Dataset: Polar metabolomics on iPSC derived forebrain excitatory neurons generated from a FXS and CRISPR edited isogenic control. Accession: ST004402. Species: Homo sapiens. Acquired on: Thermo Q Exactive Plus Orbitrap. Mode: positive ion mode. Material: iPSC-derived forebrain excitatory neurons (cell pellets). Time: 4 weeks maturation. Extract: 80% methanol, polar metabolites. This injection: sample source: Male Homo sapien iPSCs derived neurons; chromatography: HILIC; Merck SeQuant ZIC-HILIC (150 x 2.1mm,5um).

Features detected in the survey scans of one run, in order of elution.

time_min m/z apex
6.24 83.086 4.0e4
6.24 177.077 3.3e4
6.24 300.195 3.3e4
6.24 163.133 3.2e4
6.27 157.061 3.4e5
6.27 169.076 3.2e5
6.27 183.092 2.2e5
6.27 207.101 2.2e5
6.27 161.096 1.1e5
6.27 87.056 1.0e5
6.27 163.112 9.3e4
6.27 176.092 6.9e4
6.27 145.076 6.9e4
6.27 206.114 6.2e4
6.27 203.184 4.2e4
6.27 98.080 4.2e4
6.27 278.248 4.0e4
6.27 189.113 3.4e4
6.27 213.087 3.2e4
6.27 167.154 2.8e4
6.29 160.060 2.3e5
6.29 244.092 9.6e4
6.29 125.038 6.9e4
6.29 166.975 6.1e4
6.29 194.103 5.2e4
6.29 185.128 5.0e4
6.29 172.170 4.8e4
6.29 158.040 3.4e4
6.31 282.119 2.8e5
6.31 232.040 9.4e4
6.31 158.986 8.7e4
6.31 238.144 4.0e4
6.31 163.108 3.3e4
6.34 156.991 1.6e5
6.34 150.077 1.3e5
6.34 85.077 1.2e5
6.34 164.082 8.4e4
6.34 124.041 6.9e4
6.34 212.033 6.6e4
6.34 202.922 6.0e4
6.34 137.984 5.4e4
6.34 393.297 5.3e4
6.34 234.918 4.8e4
6.34 122.006 4.1e4
6.34 175.090 3.6e4
6.34 162.929 3.6e4
6.34 120.972 3.4e4
6.34 252.025 3.4e4
6.36 193.118 3.7e5
6.36 162.112 3.5e5
6.36 228.086 1.9e5
6.36 147.076 1.9e5
6.36 279.159 1.4e5
6.36 187.108 1.3e5
6.36 139.087 1.1e5
6.36 237.196 1.1e5
6.36 121.076 1.0e5
6.36 144.927 9.0e4
6.36 122.081 8.2e4
6.36 185.071 5.7e4
6.36 158.081 5.2e4
6.36 220.925 5.0e4
6.36 149.096 3.2e4
6.39 195.121 1.5e5
6.39 405.199 9.1e4
6.39 250.093 6.5e4
6.39 186.944 5.3e4
6.39 245.149 4.4e4
6.39 171.138 4.4e4
6.39 181.097 4.4e4
6.39 115.964 4.3e4
6.39 227.139 3.2e4
6.39 177.139 3.0e4
6.39 118.123 2.6e4
6.41 125.071 3.7e5
6.41 199.087 1.0e5
6.41 141.051 8.7e4
6.41 96.045 7.4e4
6.41 236.149 3.7e4
6.41 161.082 3.2e4
6.44 152.057 2.0e5
6.44 89.108 1.3e5
6.44 142.134 4.0e4
6.44 183.113 4.0e4
6.44 185.092 3.8e4
6.44 335.158 3.6e4
6.44 225.123 3.5e4
6.44 107.049 2.6e4
6.46 144.982 4.9e5
6.46 115.123 4.2e5
6.46 428.275 6.4e4
6.46 152.107 3.2e4
6.46 102.067 2.7e4
6.48 221.074 8.2e4
6.48 237.052 7.0e4
6.48 156.981 5.1e4
6.48 99.067 4.5e4
6.48 206.117 3.8e4
6.48 163.133 3.7e4
6.51 122.071 2.2e5
6.51 212.105 1.3e5
6.51 189.123 1.3e5
6.51 261.121 7.7e4
6.51 245.161 6.8e4
6.51 178.108 5.7e4
6.51 225.196 5.4e4
6.51 226.107 5.2e4
6.51 138.091 4.8e4
6.51 112.112 4.4e4
6.51 206.128 4.1e4
6.53 174.039 2.4e5
6.53 129.066 1.4e5
6.53 134.081 1.1e5
6.53 400.244 8.7e4
6.53 288.203 6.3e4
6.53 240.171 3.6e4
6.53 149.060 3.1e4
6.56 119.085 2.4e5
6.56 212.084 1.5e5
6.56 320.143 1.1e5
6.56 118.097 1.1e5
6.56 373.137 9.4e4
6.56 261.144 9.3e4
6.56 232.118 7.4e4
6.56 72.086 7.1e4
6.56 235.075 5.1e4
6.56 116.118 4.4e4
6.56 188.107 3.0e4
6.58 155.154 1.4e5
6.58 118.079 1.4e5
6.58 126.066 1.3e5
6.58 94.065 1.1e5
6.58 313.176 9.5e4
6.58 110.060 7.8e4
6.58 284.207 7.6e4
6.58 228.123 7.0e4
6.58 139.988 6.6e4
6.58 123.067 6.5e4
6.58 434.155 6.1e4
6.58 260.113 6.0e4
6.58 351.143 6.0e4
6.58 149.071 5.7e4
6.58 163.087 5.2e4
6.58 213.066 5.2e4
6.58 99.075 5.0e4
6.58 131.082 4.6e4
6.58 215.158 4.0e4
6.58 272.185 3.9e4
6.58 288.192 3.9e4
6.60 314.138 2.5e5
6.60 356.218 2.1e5
6.60 277.191 1.5e5
6.60 365.207 1.4e5
6.60 372.319 1.4e5
6.60 213.123 1.4e5
6.60 374.213 1.2e5
6.60 212.106 1.2e5
6.60 319.113 1.1e5
6.60 760.584 9.7e4
6.60 169.134 8.5e4
6.60 488.395 8.1e4
6.60 418.177 7.6e4
6.60 293.080 7.2e4
6.60 123.092 7.1e4
6.60 167.118 6.4e4
6.60 254.175 5.1e4
6.60 228.196 4.4e4
6.60 191.093 4.2e4
6.63 80.050 3.6e5
6.63 128.071 3.5e5
6.63 222.116 3.0e5
6.63 214.099 1.7e5
6.63 301.111 1.7e5
6.63 96.081 1.5e5
6.63 238.086 1.4e5
6.63 298.161 1.4e5
6.63 734.568 1.4e5
6.63 166.072 1.3e5
6.63 336.120 1.2e5
6.63 313.067 1.2e5
6.63 202.043 1.1e5
6.63 210.112 1.1e5
6.63 215.094 1.0e5
6.63 188.054 1.0e5
6.63 222.108 8.3e4
6.63 268.104 7.3e4
6.63 154.086 6.6e4
6.63 341.103 6.3e4
6.63 396.195 6.0e4
6.63 216.123 5.2e4
6.63 197.129 4.6e4
6.65 119.084 3.7e5
6.65 271.129 2.6e5
6.65 73.078 2.3e5
6.65 291.085 1.6e5
6.65 146.081 1.6e5
6.65 278.123 1.1e5
6.65 500.296 1.1e5
6.65 285.148 9.3e4
6.65 358.106 8.6e4
6.65 205.082 7.2e4
6.65 300.195 5.2e4
6.65 212.109 5.2e4
6.65 166.123 5.1e4
6.65 732.552 4.8e4
6.65 223.075 4.7e4
6.65 470.143 4.4e4
6.65 196.064 4.2e4
6.68 118.081 2.3e5
6.68 118.093 1.9e5
6.68 217.118 1.6e5
6.68 188.092 1.6e5
6.68 72.085 1.2e5
6.68 190.071 8.1e4
6.68 146.165 6.2e4
6.68 279.093 6.0e4
6.70 145.097 1.6e5
6.70 312.123 1.2e5
6.70 201.160 8.0e4
6.70 172.097 7.3e4
6.70 198.124 6.2e4
6.70 334.104 4.9e4
6.70 98.097 4.7e4
6.72 342.118 6.8e4
6.72 256.059 6.7e4
6.72 154.134 5.1e4
6.75 308.134 1.2e5
6.75 319.129 9.3e4
6.75 194.102 8.6e4
6.80 371.122 2.3e5
6.80 306.081 2.0e5
6.80 240.180 1.9e5
6.82 365.105 2.0e5
6.82 116.681 1.2e5
6.84 203.223 1.3e5
6.87 235.080 4.1e5
6.87 390.148 3.4e5
6.87 406.126 2.5e5
6.87 269.080 2.3e5
6.87 142.948 1.6e5
6.87 194.048 1.5e5
6.87 271.143 1.5e5
6.87 311.031 1.4e5
6.87 446.081 1.4e5
6.89 297.079 4.4e5
6.89 98.060 4.0e5
6.89 309.035 3.6e5
6.89 79.042 3.3e5
6.89 483.230 1.4e5
6.89 174.128 1.3e5
6.89 294.129 1.1e5
6.92 445.165 3.6e5
6.92 236.072 2.4e5
6.92 253.116 2.0e5
6.92 499.207 1.5e5
6.92 182.092 1.5e5
6.92 257.147 1.5e5
6.92 105.045 1.3e5
6.92 115.466 1.3e5
6.94 116.089 4.6e5
6.94 327.158 3.4e5
6.94 116.047 2.2e5
6.94 240.588 1.9e5
6.94 287.053 1.6e5
6.94 428.107 1.3e5
6.96 70.060 5.7e4
6.99 137.079 1.2e5
6.99 261.088 7.3e4
7.01 119.049 3.6e5
7.01 142.086 1.4e5
7.01 189.123 9.9e4
7.04 91.055 3.0e5
7.06 226.045 3.9e5
7.06 147.044 2.5e5
7.06 241.154 1.9e5
7.06 220.093 1.2e5
7.06 255.101 1.2e5
7.06 95.050 9.9e4
7.06 256.069 8.1e4
7.08 143.082 2.0e5
7.08 147.076 1.2e5
7.08 85.077 1.0e5
7.08 163.098 9.1e4
7.08 137.082 9.0e4
7.08 235.037 5.5e4
7.11 130.086 3.9e5
7.11 116.112 1.1e5
7.11 200.027 1.1e5
7.11 186.124 1.1e5
7.11 141.066 1.1e5
7.11 216.066 8.2e4
7.11 155.154 7.4e4
7.11 172.097 7.0e4
7.11 149.082 6.1e4
7.11 227.103 4.0e4
7.11 164.093 3.9e4
7.13 130.050 1.5e5
7.13 201.087 1.5e5
7.13 117.078 1.1e5
7.13 146.165 7.9e4
7.13 210.113 7.1e4
7.13 169.097 5.7e4
7.13 158.118 5.2e4
7.13 150.091 4.9e4
7.13 188.071 4.8e4
7.13 100.051 4.6e4
7.13 186.112 4.5e4
7.16 179.064 1.5e5
7.16 333.169 1.1e5
7.16 240.108 6.7e4
7.16 133.097 4.5e4
7.16 248.027 3.9e4
7.16 166.064 3.8e4
7.18 84.081 1.6e5
7.18 140.082 1.3e5
7.18 89.108 1.2e5
7.18 137.984 9.8e4
7.18 139.988 6.9e4
7.18 229.154 6.5e4
7.18 150.077 6.4e4
7.18 137.071 6.2e4
7.18 134.081 5.7e4
7.20 115.087 3.9e5
7.20 225.131 3.2e5
7.20 113.071 2.4e5
7.20 120.102 1.7e5
7.20 126.066 1.2e5
7.20 278.123 1.2e5
7.20 136.087 1.0e5
7.20 87.092 9.9e4
7.20 139.087 8.5e4
7.20 154.098 7.3e4
7.20 137.107 6.2e4
7.20 185.128 6.0e4
7.20 196.108 4.7e4
7.20 175.098 4.5e4
7.20 209.128 4.2e4
7.20 128.107 4.1e4
7.20 194.129 3.9e4
7.20 123.067 3.4e4
7.20 201.123 3.4e4
7.20 118.127 3.3e4
7.20 194.137 2.8e4
7.23 162.105 3.0e5
7.23 195.121 1.4e5
7.23 162.134 1.0e5
7.23 96.958 5.4e4
7.23 162.929 5.2e4
7.23 106.053 5.2e4
7.23 136.950 5.0e4
7.23 105.066 4.8e4
7.23 144.138 4.7e4
7.23 112.112 4.6e4
7.23 168.113 4.0e4
7.23 186.912 3.9e4
7.23 83.086 3.7e4
7.23 393.297 3.7e4
7.23 118.098 3.2e4
7.25 139.018 4.5e5
7.25 156.991 2.0e5
7.25 162.103 1.2e5
7.25 162.094 1.0e5
7.25 186.944 9.3e4
7.25 144.928 9.2e4
7.25 212.033 7.3e4
7.25 198.124 5.6e4
7.25 115.964 5.1e4
7.25 220.925 4.9e4
7.25 109.101 4.6e4
7.25 165.102 4.5e4
7.25 120.972 4.3e4
7.25 176.092 3.8e4
7.25 208.170 3.5e4
7.25 207.018 3.4e4
7.25 192.102 3.0e4
7.28 102.128 2.7e5
7.28 102.092 2.4e5
7.28 190.051 1.4e5
7.28 158.986 9.3e4
7.28 157.989 8.4e4
7.28 150.077 7.7e4
7.28 234.918 6.2e4
7.28 170.065 5.0e4
7.28 150.103 4.8e4
7.28 164.082 4.7e4
7.28 179.118 2.9e4
7.30 130.123 3.2e5
7.30 97.992 2.9e5
7.30 164.067 1.8e5
7.30 163.110 1.8e5
7.30 146.980 1.7e5
7.30 107.061 1.7e5
7.30 228.232 1.2e5
7.30 118.082 1.2e5
7.30 164.930 1.1e5
7.30 202.922 1.0e5
7.30 206.025 9.8e4
7.30 203.223 9.5e4
7.30 141.051 9.3e4
7.30 237.196 8.3e4
